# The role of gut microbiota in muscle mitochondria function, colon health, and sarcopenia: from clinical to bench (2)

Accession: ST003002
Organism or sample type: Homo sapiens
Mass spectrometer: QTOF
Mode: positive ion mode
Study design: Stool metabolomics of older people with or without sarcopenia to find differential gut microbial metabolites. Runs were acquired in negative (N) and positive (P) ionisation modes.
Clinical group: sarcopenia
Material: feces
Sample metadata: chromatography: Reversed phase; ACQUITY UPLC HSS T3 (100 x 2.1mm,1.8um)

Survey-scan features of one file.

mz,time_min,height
234.128,2.00,3.6e2
101.060,2.00,3.3e2
165.134,2.00,5.0e2
249.084,2.00,5.0e2
209.134,2.00,4.7e2
294.095,2.00,4.0e2
282.143,2.00,4.0e2
164.053,2.00,3.3e2
142.123,2.00,3.2e2
232.133,2.00,3.1e2
274.109,2.00,3.0e2
161.136,2.00,2.7e2
209.092,2.01,1.1e3
225.074,2.01,4.8e2
235.143,2.01,4.2e2
211.109,2.01,4.1e2
254.101,2.01,4.0e2
265.154,2.01,3.9e2
346.197,2.01,3.7e2
181.086,2.01,3.1e2
160.097,2.02,1.4e3
156.113,2.02,7.8e2
207.113,2.02,5.7e2
118.086,2.02,4.5e2
89.060,2.02,4.5e2
332.217,2.02,4.3e2
142.086,2.02,4.2e2
142.954,2.02,3.8e2
213.123,2.02,3.4e2
475.142,2.02,2.9e2
332.181,2.03,8.6e2
393.220,2.03,7.5e2
223.107,2.03,4.7e2
233.079,2.03,3.9e2
281.107,2.03,3.8e2
309.145,2.03,3.6e2
268.117,2.03,3.4e2
347.193,2.03,3.3e2
224.144,2.03,3.0e2
136.923,2.04,4.0e2
277.191,2.04,3.6e2
308.196,2.05,1.0e3
90.056,2.05,9.5e2
146.117,2.05,7.8e2
296.123,2.05,4.8e2
202.107,2.05,1.2e3
461.209,2.05,8.3e2
184.096,2.05,6.0e2
167.056,2.05,5.3e2
222.076,2.05,4.1e2
375.187,2.05,4.0e2
333.049,2.05,3.5e2
313.180,2.05,3.4e2
102.092,2.05,3.4e2
186.149,2.06,6.1e2
273.191,2.06,5.2e2
215.139,2.06,4.9e2
318.106,2.06,3.8e2
368.228,2.06,2.7e2
283.165,2.07,1.3e3
338.207,2.07,1.3e3
299.170,2.07,1.2e3
224.090,2.07,4.2e2
235.108,2.07,3.7e2
259.165,2.07,3.7e2
315.154,2.07,3.5e2
305.150,2.07,3.0e2
250.107,2.07,2.7e2
236.066,2.08,9.4e2
300.145,2.08,4.1e2
293.185,2.09,9.6e2
208.097,2.09,3.5e2
326.171,2.09,2.7e2
81.034,2.10,9.7e2
254.112,2.10,5.7e2
227.138,2.10,4.0e2
204.068,2.10,3.9e2
331.950,2.10,3.5e2
139.075,2.10,3.5e2
137.061,2.10,3.2e2
319.130,2.10,1.1e3
473.106,2.10,1.0e3
302.207,2.10,9.7e2
253.118,2.10,5.8e2
234.133,2.10,5.7e2
248.129,2.10,4.0e2
269.155,2.10,3.8e2
417.139,2.10,3.7e2
159.993,2.10,2.8e2
345.213,2.11,1.2e3
324.190,2.11,5.0e2
317.181,2.11,4.9e2
366.166,2.11,4.6e2
198.123,2.11,4.4e2
254.108,2.11,4.0e2
504.264,2.11,4.0e2
407.264,2.11,3.8e2
301.149,2.11,3.6e2
395.228,2.11,3.2e2
140.071,2.11,3.1e2
236.093,2.11,3.0e2
136.076,2.11,2.8e2
335.161,2.11,2.5e2
312.201,2.12,1.0e3
247.129,2.12,8.2e2
325.175,2.12,5.9e2
195.113,2.12,4.7e2
91.015,2.12,4.5e2
226.107,2.13,1.3e3
197.128,2.13,9.4e2
69.994,2.13,5.7e2
101.060,2.13,3.3e2
312.153,2.13,3.3e2
290.140,2.14,7.4e2
271.081,2.14,6.0e2
292.156,2.14,5.6e2
293.063,2.14,5.5e2
225.123,2.15,9.6e2
311.073,2.15,8.4e2
127.039,2.15,5.5e2
368.145,2.15,4.5e2
280.128,2.15,3.0e2
298.175,2.15,3.0e2
307.131,2.15,2.7e2
260.160,2.15,1.3e3
256.129,2.15,1.0e3
181.072,2.15,9.8e2
318.166,2.15,5.7e2
194.117,2.15,3.4e2
272.937,2.15,3.3e2
240.124,2.15,3.1e2
180.137,2.15,3.1e2
185.103,2.16,1.0e3
332.217,2.16,7.1e2
375.186,2.16,5.6e2
206.118,2.16,3.8e2
268.118,2.16,3.2e2
291.138,2.16,3.0e2
240.086,2.16,2.9e2
245.186,2.17,5.6e2
288.123,2.17,5.4e2
235.080,2.17,5.0e2
294.143,2.17,4.6e2
315.166,2.17,4.3e2
56.966,2.17,3.1e2
173.165,2.18,1.1e3
223.107,2.18,6.6e2
348.176,2.18,4.9e2
301.089,2.18,4.6e2
619.182,2.18,4.3e2
84.045,2.18,4.0e2
368.228,2.18,3.8e2
236.093,2.18,3.6e2
277.155,2.18,3.3e2
453.179,2.18,3.3e2
127.075,2.18,3.2e2
297.095,2.18,3.2e2
169.086,2.18,3.1e2
338.123,2.18,2.9e2
182.080,2.18,2.6e2
403.217,2.19,6.2e2
331.197,2.19,5.7e2
71.953,2.19,4.1e2
151.075,2.19,2.7e2
165.053,2.19,2.6e2
238.071,2.20,9.8e2
304.186,2.20,6.3e2
290.146,2.20,6.2e2
458.134,2.20,5.9e2
114.055,2.20,3.2e2
327.156,2.20,2.9e2
238.143,2.20,2.8e2
293.185,2.20,5.8e2
228.102,2.20,5.7e2
172.988,2.20,5.0e2
262.144,2.20,3.2e2
314.207,2.20,3.1e2
306.170,2.21,9.1e2
111.044,2.21,9.0e2
284.196,2.21,7.8e2
275.150,2.21,6.6e2
277.117,2.21,5.9e2
260.053,2.21,5.6e2
389.202,2.21,5.4e2
181.085,2.21,3.0e2
253.115,2.21,3.0e2
255.085,2.21,2.8e2
175.123,2.22,1.0e3
196.144,2.22,8.6e2
148.112,2.22,8.0e2
274.213,2.22,6.5e2
225.073,2.22,5.5e2
219.113,2.22,5.1e2
307.171,2.22,3.9e2
114.092,2.22,3.3e2
299.168,2.22,3.2e2
304.157,2.22,2.7e2
339.158,2.22,2.4e2
254.150,2.23,1.0e3
276.132,2.23,8.0e2
